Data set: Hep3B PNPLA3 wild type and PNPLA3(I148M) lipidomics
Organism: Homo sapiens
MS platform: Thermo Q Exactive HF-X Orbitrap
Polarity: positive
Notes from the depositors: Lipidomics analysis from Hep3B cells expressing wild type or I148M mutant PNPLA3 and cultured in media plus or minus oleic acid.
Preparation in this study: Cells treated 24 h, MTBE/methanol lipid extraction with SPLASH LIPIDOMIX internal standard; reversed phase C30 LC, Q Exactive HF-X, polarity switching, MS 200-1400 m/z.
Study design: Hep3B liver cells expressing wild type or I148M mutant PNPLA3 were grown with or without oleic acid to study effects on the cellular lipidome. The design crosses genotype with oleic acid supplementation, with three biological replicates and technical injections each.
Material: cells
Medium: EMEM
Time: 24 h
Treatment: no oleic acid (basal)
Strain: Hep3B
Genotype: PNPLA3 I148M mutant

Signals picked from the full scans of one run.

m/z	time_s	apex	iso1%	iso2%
582.5565	730	2.4e6	37	-
776.5158	730	2.4e6	54	-
1076.0304	730	1.8e6	72	-
1306.0634	730	1.4e6	117	-
1344.0789	730	1.3e6	76	-
1564.1259	730	9.8e5	102	-
490.4976	730	7.7e5	-	-
576.4752	731	2.6e6	42	-
1508.0660	731	1.9e6	-	-
890.6557	731	1.1e6	-	-
639.5341	731	9.7e5	-	-
1292.0481	731	8.6e5	-	-
802.5344	731	7.1e5	-	-
570.4574	732	1.8e6	31	-
848.6168	732	1.2e6	68	-
227.0702	732	1.1e6	-	-
864.5745	732	8.6e5	56	-
565.5187	732	7.3e5	-	-
523.5184	732	6.4e5	-	-
1124.9769	732	6.3e5	-	-
556.4418	732	1.0e6	-	-
726.5877	732	5.8e5	-	-
837.5471	733	1.6e6	-	-
693.6865	733	9.1e5	35	-
666.6013	733	8.5e5	-	-
728.5203	733	7.5e5	-	-
779.6020	733	5.9e5	-	-
702.6511	734	1.1e6	-	-
804.5503	734	9.9e5	47	-
918.6062	734	9.5e5	67	-
1078.7241	734	8.3e5	64	-
526.5192	734	7.8e5	-	-
838.5586	735	6.4e6	54	21
776.5442	735	2.5e6	45	-
658.5096	735	1.4e6	-	-
641.5496	735	1.2e6	-	-
702.6216	736	6.6e6	-	-
591.5344	736	2.0e6	-	-
683.6084	736	1.6e6	43	-
600.4676	736	1.1e6	-	-
